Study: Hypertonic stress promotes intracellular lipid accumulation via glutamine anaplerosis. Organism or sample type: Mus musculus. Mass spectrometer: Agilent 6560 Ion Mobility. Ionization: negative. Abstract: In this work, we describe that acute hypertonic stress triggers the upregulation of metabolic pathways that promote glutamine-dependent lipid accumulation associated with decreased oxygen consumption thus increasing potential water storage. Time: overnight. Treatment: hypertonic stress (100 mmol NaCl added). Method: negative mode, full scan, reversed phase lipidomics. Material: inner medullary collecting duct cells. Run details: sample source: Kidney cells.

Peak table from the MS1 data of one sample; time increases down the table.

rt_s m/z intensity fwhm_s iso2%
585 264.9957 1.1e4 15 -
585 165.0407 9.5e3 7 -
586 239.0594 1.5e4 8 -
587 791.4867 2.2e4 20 -
587 808.5361 8.7e3 18 -
589 365.0117 1.1e4 80 -
589 296.9969 9.4e3 18 -
589 283.0047 9.3e3 12 -
590 754.5028 1.3e4 9 -
590 266.9881 9.2e3 16 -
591 276.9965 1.1e4 17 -
592 369.0043 1.3e4 65 -
592 337.0089 9.9e3 42 -
592 305.0199 7.7e3 9 -
593 357.0042 1.3e4 62 -
593 419.0114 1.1e4 11 -
593 254.9880 1.1e4 15 -
593 738.5081 9.9e3 8 -
593 270.9986 8.9e3 8 -
593 212.9968 8.4e3 36 -
594 242.9914 1.0e4 13 -
594 441.0116 9.2e3 16 -
594 897.0554 8.9e3 242 -
594 327.0039 8.8e3 23 -
594 271.0054 8.6e3 9 -
594 649.0289 8.1e3 5 -
594 250.9940 8.0e3 10 -
596 209.0034 1.1e4 352 -
598 173.0452 7.6e3 19 -
599 267.0044 9.3e3 19 -
600 820.5691 1.3e4 17 -
600 218.9998 8.3e3 6 -
602 379.0096 1.1e4 138 -
602 231.0035 8.3e3 9 -
603 273.0156 9.6e3 9 -
603 272.9967 7.9e3 9 -
604 669.0357 1.0e4 284 -
605 818.5528 9.8e3 17 -
605 521.0222 9.2e3 185 -
605 649.0337 9.0e3 68 -
605 230.9876 8.9e3 32 -
606 817.5030 1.6e4 18 -
606 469.0198 1.2e4 121 -
606 285.0012 1.1e4 301 -
606 305.0209 9.7e3 7 -
606 251.0033 9.1e3 56 -
606 282.9994 9.0e3 11 -
606 266.9999 9.0e3 11 -
607 846.5854 1.5e4 21 -
607 717.5139 1.2e4 9 -
607 276.9955 1.2e4 15 -
607 463.0178 1.1e4 73 -
607 525.0251 9.8e3 117 -
608 242.9878 1.3e4 14 -
608 270.9981 7.9e3 5 -
608 883.0491 7.6e3 9 -
609 232.9852 7.6e3 92 -
610 367.0093 1.2e4 309 -
610 767.4871 9.8e3 22 -
611 283.0042 1.2e4 15 -
612 844.5724 1.1e4 24 -
612 218.9879 9.1e3 21 -
612 754.5033 8.4e3 13 -
612 738.5086 7.6e3 16 -
613 879.5024 1.2e4 10 -
613 254.9877 1.1e4 25 -
613 577.5197 8.1e3 11 -
614 273.0111 1.2e4 9 -
614 257.0034 1.2e4 323 -
614 267.0056 9.7e3 9 -
615 236.9978 1.4e4 328 -
615 369.0081 1.4e4 24 -
615 473.0155 1.1e4 124 -
615 867.5182 8.2e3 11 -
615 758.5331 8.2e3 13 -
615 893.0545 7.8e3 88 -
616 780.5179 1.2e4 20 -
616 425.0139 9.9e3 208 -
616 170.9877 8.1e3 89 -
617 949.0601 7.8e3 328 -
618 230.9877 1.1e4 28 -
618 343.0064 1.0e4 92 -
618 929.0584 8.0e3 237 -
619 307.0037 1.4e4 139 -
619 331.0035 1.3e4 229 -
619 451.0159 1.2e4 94 -
619 337.0067 1.1e4 13 -
620 915.5989 1.9e4 8 -
620 455.0160 1.4e4 324 -
620 487.0196 1.4e4 319 -
620 843.5196 1.2e4 17 -
620 345.0078 1.1e4 87 -
620 441.0121 1.1e4 67 -
620 491.0196 1.0e4 188 -
621 1191.7699 1.6e4 8 -
621 597.0285 1.1e4 325 -
621 489.0191 1.0e4 339 -
621 705.0394 1.0e4 323 -
622 341.0053 1.8e4 326 -
622 284.9977 1.1e4 15 -
622 475.0193 1.0e4 152 -
622 297.0019 9.9e3 16 -
622 825.0489 9.0e3 323 -
622 887.0536 8.2e3 323 -
623 280.9992 1.4e4 89 -
623 336.9995 1.1e4 6 -
623 538.4917 9.2e3 12 -
623 623.3572 7.6e3 5 -
624 659.0305 1.0e4 14 -
624 870.5869 7.6e3 35 -
625 467.0168 1.2e4 136 -
625 325.0017 1.1e4 87 -
625 363.0100 1.1e4 24 -
625 407.0102 1.1e4 75 -
626 431.0136 1.2e4 278 -
626 507.0224 1.0e4 323 -
626 251.0029 8.3e3 11 -
626 265.0092 7.9e3 33 -
627 359.0036 1.3e4 116 -
627 276.9943 1.2e4 7 -
627 609.0305 1.0e4 331 -
627 521.4930 9.6e3 11 -
627 252.9912 8.4e3 64 -
627 827.0549 7.6e3 7 -
628 798.5282 1.2e4 10 -
628 503.0196 1.0e4 164 -
629 286.9992 1.5e4 60 -
629 353.0087 1.1e4 215 -
629 335.0062 1.1e4 82 -
629 263.0022 9.5e3 19 -
629 270.9983 9.0e3 18 -
630 493.0218 1.1e4 267 -
630 244.9989 1.1e4 17 -
630 631.0303 1.0e4 303 -
630 242.9879 1.0e4 6 -
631 720.4819 2.0e4 10 -
631 437.0180 1.3e4 88 -
631 229.0080 7.8e3 322 -
632 363.3267 1.2e4 8 -
632 762.5102 8.0e3 11 -
633 282.9987 1.0e4 8 -
634 285.0018 1.0e4 12 -
634 222.9988 8.8e3 87 -
635 259.0012 1.7e4 297 -
635 295.0029 1.0e4 110 -
636 273.0106 1.2e4 22 -
637 339.0075 1.4e4 308 -
637 241.0074 1.3e4 109 -
637 678.4715 1.0e4 8 -
638 242.9877 1.0e4 7 -
638 229.1442 8.9e3 60 -
638 738.5078 8.1e3 15 -
639 351.0078 1.6e4 327 -
639 305.0070 1.1e4 40 -
639 220.9849 9.4e3 178 -
639 805.4889 8.8e3 29 -
639 186.9995 8.7e3 225 -
639 804.5705 8.3e3 59 -
640 357.0048 1.3e4 74 -
640 397.0137 1.2e4 99 -
640 251.0019 8.0e3 13 -
640 822.5812 7.8e3 22 -
641 564.4034 2.0e4 8 -
641 928.5403 9.8e3 31 -
642 845.5886 1.4e4 10 -
642 680.4144 1.3e4 8 -
642 389.0094 1.3e4 59 -
642 633.0327 1.1e4 221 -
642 427.0158 1.0e4 21 -
642 917.5391 1.0e4 9 -
642 821.0488 9.0e3 322 -
642 848.6003 7.6e3 16 -
643 650.4033 1.8e4 8 -
643 218.9883 8.6e3 38 -
644 355.0137 1.5e4 181 -
644 345.0099 1.2e4 10 -
644 583.0289 1.1e4 210 -
644 619.0307 1.0e4 324 -
644 557.0276 9.8e3 328 -
644 207.0050 7.7e3 60 -
645 274.9986 1.2e4 63 -
645 743.0416 9.2e3 328 -
645 764.5233 9.0e3 70 -
645 311.0052 7.9e3 53 -
646 269.0018 1.4e4 328 -
646 292.9976 1.1e4 57 -
646 439.0142 1.0e4 261 -
647 927.5363 1.8e4 31 -
647 433.0144 1.4e4 278 -
647 299.0019 1.2e4 158 -
647 647.0335 9.9e3 153 -
648 391.0070 1.3e4 282 -
648 264.9909 1.0e4 53 -
648 459.0180 1.0e4 167 -
648 681.0365 1.0e4 20 -
649 291.0062 1.8e4 323 -
649 192.9910 1.3e4 93 -
649 263.0028 1.2e4 19 -
649 501.0218 1.2e4 329 -
649 241.0065 1.2e4 14 -
